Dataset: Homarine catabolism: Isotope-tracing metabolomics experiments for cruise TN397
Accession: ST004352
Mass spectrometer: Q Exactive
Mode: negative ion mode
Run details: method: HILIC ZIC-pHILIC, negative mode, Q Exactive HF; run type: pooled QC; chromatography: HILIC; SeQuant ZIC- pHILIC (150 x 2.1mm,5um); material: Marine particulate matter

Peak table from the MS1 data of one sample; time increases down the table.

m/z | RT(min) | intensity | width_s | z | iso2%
93.000 | 22.34 | 5.8e4 | 26 | - | -
230.105 | 22.34 | 5.6e4 | 70 | - | -
199.073 | 22.34 | 5.6e4 | 25 | - | -
96.044 | 22.36 | 1.1e5 | 16 | - | -
116.034 | 22.36 | 9.8e4 | 54 | - | -
214.081 | 22.36 | 9.4e4 | 36 | - | -
162.030 | 22.36 | 9.0e4 | 45 | - | -
93.019 | 22.36 | 8.2e4 | 16 | - | -
232.084 | 22.36 | 7.0e4 | 25 | - | -
215.068 | 22.36 | 5.5e4 | 13 | - | -
98.966 | 22.38 | 4.8e5 | 39 | - | -
210.059 | 22.38 | 1.6e5 | 32 | - | -
61.027 | 22.38 | 1.2e5 | 17 | - | -
174.067 | 22.41 | 1.8e5 | 42 | - | -
92.049 | 22.41 | 1.6e5 | 321 | - | -
117.019 | 22.41 | 1.3e5 | 5 | - | -
177.041 | 22.41 | 8.0e4 | 33 | - | -
200.057 | 22.42 | 8.4e4 | 29 | - | -
199.062 | 22.42 | 7.3e4 | 69 | - | -
124.051 | 22.44 | 6.6e5 | 27 | 1 | -
111.055 | 22.44 | 5.3e5 | 340 | - | -
162.067 | 22.44 | 3.6e5 | 196 | - | -
67.029 | 22.44 | 3.4e5 | 71 | - | -
138.030 | 22.44 | 2.2e5 | 82 | - | -
79.029 | 22.44 | 1.6e5 | 69 | - | -
188.057 | 22.44 | 1.4e5 | 22 | - | -
85.040 | 22.44 | 1.2e5 | 43 | - | -
141.001 | 22.44 | 1.1e5 | 10 | - | -
167.057 | 22.44 | 8.7e4 | 51 | - | -
180.077 | 22.44 | 8.6e4 | 12 | - | -
102.019 | 22.44 | 8.4e4 | 39 | - | -
125.071 | 22.44 | 8.2e4 | 148 | - | -
99.008 | 22.44 | 7.3e4 | 20 | - | -
218.068 | 22.44 | 6.8e4 | 35 | - | -
156.041 | 22.44 | 6.2e4 | 42 | - | -
144.019 | 22.44 | 5.8e4 | 22 | - | -
114.055 | 22.44 | 5.8e4 | 32 | - | -
255.100 | 22.44 | 5.3e4 | 9 | - | -
93.008 | 22.45 | 6.0e5 | 19 | - | -
89.013 | 22.45 | 3.1e5 | 116 | - | -
135.055 | 22.45 | 2.3e5 | 82 | - | -
117.020 | 22.45 | 1.5e5 | 7 | - | -
118.004 | 22.45 | 9.3e4 | 17 | - | -
127.014 | 22.45 | 8.6e4 | 34 | - | -
96.032 | 22.45 | 5.9e4 | 31 | - | -
185.046 | 22.45 | 5.9e4 | 55 | - | -
108.027 | 22.45 | 5.1e4 | 8 | - | -
61.037 | 22.47 | 7.8e4 | 7 | - | -
225.089 | 22.51 | 8.2e4 | 72 | - | -
189.041 | 22.51 | 5.8e4 | 33 | - | -
134.054 | 22.51 | 5.0e4 | 21 | - | -
170.046 | 22.51 | 4.8e4 | 27 | - | -
87.019 | 22.53 | 1.6e5 | 95 | - | -
217.073 | 22.53 | 5.5e4 | 8 | - | -
61.009 | 22.55 | 1.9e5 | 7 | - | -
172.051 | 22.55 | 7.8e4 | 70 | - | -
220.084 | 22.56 | 7.0e4 | 22 | - | -
219.088 | 22.56 | 6.6e4 | 36 | - | -
119.048 | 22.56 | 4.9e4 | 26 | - | -
61.001 | 22.58 | 5.3e5 | 22 | - | -
228.070 | 22.58 | 6.2e4 | 63 | - | -
123.067 | 22.58 | 5.5e4 | 24 | - | -
61.017 | 22.59 | 5.1e5 | 16 | - | -
153.030 | 22.59 | 9.1e4 | 66 | - | -
149.071 | 22.59 | 5.2e4 | 9 | - | -
61.009 | 22.62 | 1.9e5 | 6 | - | -
192.972 | 22.62 | 9.7e4 | 74 | - | -
214.081 | 22.62 | 8.4e4 | 10 | - | -
61.001 | 22.64 | 2.9e5 | 4 | - | -
146.071 | 22.64 | 1.8e5 | 68 | - | -
108.019 | 22.65 | 6.5e5 | 49 | - | -
110.035 | 22.65 | 6.1e5 | 24 | - | -
130.040 | 22.65 | 5.8e5 | 54 | - | -
137.035 | 22.65 | 3.7e5 | 81 | - | -
119.024 | 22.65 | 3.4e5 | 35 | - | -
161.046 | 22.65 | 3.1e5 | 51 | - | -
160.051 | 22.65 | 2.7e5 | 85 | - | -
76.003 | 22.65 | 2.5e5 | 22 | - | -
133.040 | 22.65 | 2.5e5 | 20 | - | -
120.019 | 22.65 | 2.2e5 | 82 | - | -
127.050 | 22.65 | 2.1e5 | 77 | - | -
115.039 | 22.65 | 1.9e5 | 154 | - | -
104.024 | 22.65 | 1.8e5 | 35 | - | -
179.057 | 22.65 | 1.4e5 | 49 | - | -
137.054 | 22.65 | 1.3e5 | 5 | - | -
191.093 | 22.65 | 1.2e5 | 9 | - | -
159.030 | 22.65 | 1.1e5 | 9 | - | -
147.056 | 22.65 | 8.9e4 | 37 | - | -
217.073 | 22.65 | 7.7e4 | 8 | - | -
148.062 | 22.65 | 7.1e4 | 83 | - | -
112.003 | 22.65 | 6.8e4 | 16 | - | -
156.942 | 22.65 | 6.5e4 | 66 | - | -
190.062 | 22.65 | 6.3e4 | 37 | - | -
143.045 | 22.65 | 6.1e4 | 29 | - | -
178.073 | 22.65 | 6.1e4 | 16 | - | -
158.055 | 22.65 | 5.6e4 | 7 | - | -
242.105 | 22.65 | 5.6e4 | 10 | - | -
103.029 | 22.65 | 5.2e4 | 32 | - | -
174.042 | 22.65 | 5.1e4 | 6 | - | -
117.020 | 22.67 | 1.6e5 | 8 | - | -
